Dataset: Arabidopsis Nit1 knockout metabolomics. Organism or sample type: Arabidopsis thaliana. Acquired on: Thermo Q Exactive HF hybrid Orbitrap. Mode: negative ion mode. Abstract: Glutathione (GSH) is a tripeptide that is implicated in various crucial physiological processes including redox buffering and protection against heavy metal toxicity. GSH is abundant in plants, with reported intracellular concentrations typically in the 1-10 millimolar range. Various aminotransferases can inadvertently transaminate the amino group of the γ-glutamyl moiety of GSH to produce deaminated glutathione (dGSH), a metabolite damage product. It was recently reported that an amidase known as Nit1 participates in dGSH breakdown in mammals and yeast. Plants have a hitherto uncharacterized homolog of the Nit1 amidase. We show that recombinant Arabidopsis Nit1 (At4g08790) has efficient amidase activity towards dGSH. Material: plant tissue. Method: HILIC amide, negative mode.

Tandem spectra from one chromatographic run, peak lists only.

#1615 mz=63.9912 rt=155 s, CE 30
# peak_mz	RelativeIntensity (%)
63.991	100

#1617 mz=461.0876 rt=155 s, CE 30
# peak_mz	RelativeIntensity (%)
61.987	100
220.061	4

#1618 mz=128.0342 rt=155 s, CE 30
# peak_mz	RelativeIntensity (%)
52.960	2
61.592	2
88.380	2
96.228	3
128.034	100

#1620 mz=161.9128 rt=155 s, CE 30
# peak_mz	RelativeIntensity (%)
61.987	5
115.920	100
161.913	32

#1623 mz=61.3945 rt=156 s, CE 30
# peak_mz	RelativeIntensity (%)
61.396	45
61.421	11
61.580	9
61.853	100

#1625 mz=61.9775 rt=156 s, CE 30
# peak_mz	RelativeIntensity (%)
61.987	100

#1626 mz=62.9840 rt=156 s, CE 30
# peak_mz	RelativeIntensity (%)
62.984	100
62.991	30

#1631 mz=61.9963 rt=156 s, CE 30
# peak_mz	RelativeIntensity (%)
61.987	100

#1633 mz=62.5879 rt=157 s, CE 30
# peak_mz	RelativeIntensity (%)
61.987	100
62.984	3
62.991	1

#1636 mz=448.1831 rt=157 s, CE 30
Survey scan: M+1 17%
# peak_mz	RelativeIntensity (%)
61.987	100

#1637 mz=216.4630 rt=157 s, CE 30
# peak_mz	RelativeIntensity (%)
61.987	14
124.890	62
170.882	11
188.895	100

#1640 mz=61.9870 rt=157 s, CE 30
# peak_mz	RelativeIntensity (%)
61.987	100

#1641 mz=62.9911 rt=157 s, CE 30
# peak_mz	RelativeIntensity (%)
62.984	100
62.991	30

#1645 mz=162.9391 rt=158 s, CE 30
# peak_mz	RelativeIntensity (%)
61.987	100
116.920	32

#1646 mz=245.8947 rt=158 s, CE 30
# peak_mz	RelativeIntensity (%)
61.987	100
199.901	43
245.895	46

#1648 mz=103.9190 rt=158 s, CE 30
# peak_mz	RelativeIntensity (%)
103.919	100

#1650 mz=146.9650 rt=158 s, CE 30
# peak_mz	RelativeIntensity (%)
61.987	100

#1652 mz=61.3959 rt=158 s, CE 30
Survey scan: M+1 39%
# peak_mz	RelativeIntensity (%)
61.396	71
61.578	31
61.724	10
61.854	100

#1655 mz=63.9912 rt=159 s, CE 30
# peak_mz	RelativeIntensity (%)
63.991	100

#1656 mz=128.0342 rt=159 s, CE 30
# peak_mz	RelativeIntensity (%)
76.109	2
128.034	100

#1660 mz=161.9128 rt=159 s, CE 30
# peak_mz	RelativeIntensity (%)
61.987	4
115.920	100
161.913	33

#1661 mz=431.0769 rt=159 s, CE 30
# peak_mz	RelativeIntensity (%)
61.987	100
190.051	8

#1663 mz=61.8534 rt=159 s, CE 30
# peak_mz	RelativeIntensity (%)
61.987	100

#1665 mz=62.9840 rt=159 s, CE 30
# peak_mz	RelativeIntensity (%)
62.984	100
62.991	30

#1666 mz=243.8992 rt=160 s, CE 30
# peak_mz	RelativeIntensity (%)
61.987	100
103.919	3
151.915	3
197.906	45
215.921	4
243.900	45

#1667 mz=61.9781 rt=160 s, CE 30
# peak_mz	RelativeIntensity (%)
61.987	100

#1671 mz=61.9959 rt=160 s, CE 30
# peak_mz	RelativeIntensity (%)
61.987	100

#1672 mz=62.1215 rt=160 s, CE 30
# peak_mz	RelativeIntensity (%)
61.987	100

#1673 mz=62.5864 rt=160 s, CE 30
# peak_mz	RelativeIntensity (%)
61.987	100
62.984	2
62.991	1

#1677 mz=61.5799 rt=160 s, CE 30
# peak_mz	RelativeIntensity (%)
61.987	100

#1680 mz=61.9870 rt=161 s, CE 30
# peak_mz	RelativeIntensity (%)
61.987	100

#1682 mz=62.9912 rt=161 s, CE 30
# peak_mz	RelativeIntensity (%)
62.984	100
62.991	29

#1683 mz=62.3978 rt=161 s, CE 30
# peak_mz	RelativeIntensity (%)
61.987	100

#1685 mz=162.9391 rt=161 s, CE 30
# peak_mz	RelativeIntensity (%)
61.987	100
116.920	30

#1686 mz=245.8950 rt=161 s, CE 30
# peak_mz	RelativeIntensity (%)
61.987	100
199.901	40
245.895	38

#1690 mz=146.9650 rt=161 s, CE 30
# peak_mz	RelativeIntensity (%)
61.987	100

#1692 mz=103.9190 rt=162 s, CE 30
# peak_mz	RelativeIntensity (%)
103.898	1
103.919	100

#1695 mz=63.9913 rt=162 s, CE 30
# peak_mz	RelativeIntensity (%)
63.991	100

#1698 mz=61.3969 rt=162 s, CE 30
# peak_mz	RelativeIntensity (%)
61.397	100
61.580	64
61.725	11
61.853	75
61.884	11

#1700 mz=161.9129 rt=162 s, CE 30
# peak_mz	RelativeIntensity (%)
61.987	4
115.920	100
161.913	30

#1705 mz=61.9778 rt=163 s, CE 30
# peak_mz	RelativeIntensity (%)
61.987	100

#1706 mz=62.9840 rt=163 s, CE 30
# peak_mz	RelativeIntensity (%)
62.984	100
62.991	31

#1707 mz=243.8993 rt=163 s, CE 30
# peak_mz	RelativeIntensity (%)
61.987	100
103.919	4
151.915	3
197.906	46
215.920	4
243.899	46

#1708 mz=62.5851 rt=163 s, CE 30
# peak_mz	RelativeIntensity (%)
61.987	100
62.984	3
62.991	1

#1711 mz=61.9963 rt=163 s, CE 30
# peak_mz	RelativeIntensity (%)
61.987	100

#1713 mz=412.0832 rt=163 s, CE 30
# peak_mz	RelativeIntensity (%)
61.987	100

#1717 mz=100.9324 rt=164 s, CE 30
# peak_mz	RelativeIntensity (%)
99.925	66
100.932	100
100.945	14
100.960	6

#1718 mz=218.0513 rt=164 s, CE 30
# peak_mz	RelativeIntensity (%)
60.969	85
79.449	100
102.323	87
116.492	99
126.215	91
131.886	92
202.561	92

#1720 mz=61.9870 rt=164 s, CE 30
# peak_mz	RelativeIntensity (%)
61.987	100

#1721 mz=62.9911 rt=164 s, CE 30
# peak_mz	RelativeIntensity (%)
62.984	100
62.991	30

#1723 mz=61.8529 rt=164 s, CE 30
# peak_mz	RelativeIntensity (%)
61.987	100

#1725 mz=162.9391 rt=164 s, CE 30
# peak_mz	RelativeIntensity (%)
61.987	100
116.920	31

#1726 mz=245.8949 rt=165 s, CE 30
# peak_mz	RelativeIntensity (%)
61.987	100
199.901	40
245.895	45

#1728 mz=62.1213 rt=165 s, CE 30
# peak_mz	RelativeIntensity (%)
61.987	100

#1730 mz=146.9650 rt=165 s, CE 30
# peak_mz	RelativeIntensity (%)
61.987	100

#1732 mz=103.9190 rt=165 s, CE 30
# peak_mz	RelativeIntensity (%)
103.919	100

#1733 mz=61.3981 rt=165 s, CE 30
# peak_mz	RelativeIntensity (%)
61.400	74
61.579	11
61.725	19
61.853	100

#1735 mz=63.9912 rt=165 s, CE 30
# peak_mz	RelativeIntensity (%)
63.991	100

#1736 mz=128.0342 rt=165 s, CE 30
# peak_mz	RelativeIntensity (%)
82.029	2
84.044	1
93.904	2
128.034	100

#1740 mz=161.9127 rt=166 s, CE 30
# peak_mz	RelativeIntensity (%)
61.987	4
115.920	100
161.913	30

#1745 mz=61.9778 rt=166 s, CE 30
# peak_mz	RelativeIntensity (%)
61.987	100

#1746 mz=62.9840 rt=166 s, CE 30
# peak_mz	RelativeIntensity (%)
62.984	100
62.991	30

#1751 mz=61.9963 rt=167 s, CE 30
# peak_mz	RelativeIntensity (%)
61.987	100

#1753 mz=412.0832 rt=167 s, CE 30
# peak_mz	RelativeIntensity (%)
61.987	100
187.033	6

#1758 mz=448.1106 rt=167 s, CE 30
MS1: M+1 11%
# peak_mz	RelativeIntensity (%)
61.987	100

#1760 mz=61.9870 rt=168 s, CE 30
# peak_mz	RelativeIntensity (%)
61.987	100

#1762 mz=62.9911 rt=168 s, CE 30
# peak_mz	RelativeIntensity (%)
62.984	100
62.991	30

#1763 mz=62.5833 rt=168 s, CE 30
# peak_mz	RelativeIntensity (%)
61.987	100
62.984	2
62.991	1

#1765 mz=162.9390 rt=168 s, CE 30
# peak_mz	RelativeIntensity (%)
61.987	100
116.920	31

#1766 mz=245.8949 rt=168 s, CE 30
# peak_mz	RelativeIntensity (%)
61.987	100
199.901	41
245.895	38

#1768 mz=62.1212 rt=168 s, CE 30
# peak_mz	RelativeIntensity (%)
61.987	100

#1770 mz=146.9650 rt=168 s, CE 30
# peak_mz	RelativeIntensity (%)
61.987	100

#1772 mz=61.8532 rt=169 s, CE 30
# peak_mz	RelativeIntensity (%)
61.987	100

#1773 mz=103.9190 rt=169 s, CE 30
# peak_mz	RelativeIntensity (%)
103.919	100
103.940	1

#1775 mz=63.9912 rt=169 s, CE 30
# peak_mz	RelativeIntensity (%)
63.991	100

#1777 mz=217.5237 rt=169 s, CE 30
# peak_mz	RelativeIntensity (%)
68.901	79
86.959	83
181.660	100

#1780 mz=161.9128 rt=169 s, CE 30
# peak_mz	RelativeIntensity (%)
61.987	3
115.920	100
161.913	30

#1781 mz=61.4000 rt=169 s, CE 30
# peak_mz	RelativeIntensity (%)
61.398	100
61.402	65
61.582	44
61.727	43
61.851	78

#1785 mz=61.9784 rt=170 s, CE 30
# peak_mz	RelativeIntensity (%)
61.987	100

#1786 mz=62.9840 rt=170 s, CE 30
# peak_mz	RelativeIntensity (%)
62.984	100
62.991	31

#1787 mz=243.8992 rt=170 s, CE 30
# peak_mz	RelativeIntensity (%)
61.987	100
103.919	5
151.915	4
197.906	43
215.920	3
243.900	36

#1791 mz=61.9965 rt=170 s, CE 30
# peak_mz	RelativeIntensity (%)
61.987	100

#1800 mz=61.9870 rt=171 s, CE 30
# peak_mz	RelativeIntensity (%)
61.987	100

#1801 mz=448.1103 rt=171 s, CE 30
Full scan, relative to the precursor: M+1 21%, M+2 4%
# peak_mz	RelativeIntensity (%)
61.987	100

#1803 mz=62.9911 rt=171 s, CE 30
# peak_mz	RelativeIntensity (%)
62.984	100
62.991	30

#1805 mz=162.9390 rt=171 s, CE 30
# peak_mz	RelativeIntensity (%)
61.987	100
116.920	23

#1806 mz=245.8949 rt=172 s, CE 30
# peak_mz	RelativeIntensity (%)
61.987	100
199.901	40
245.895	38

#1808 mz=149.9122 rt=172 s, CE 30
# peak_mz	RelativeIntensity (%)
103.919	100

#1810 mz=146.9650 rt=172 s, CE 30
# peak_mz	RelativeIntensity (%)
61.987	100

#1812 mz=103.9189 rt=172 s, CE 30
# peak_mz	RelativeIntensity (%)
87.924	1
103.919	100

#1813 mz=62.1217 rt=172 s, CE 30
# peak_mz	RelativeIntensity (%)
61.987	100
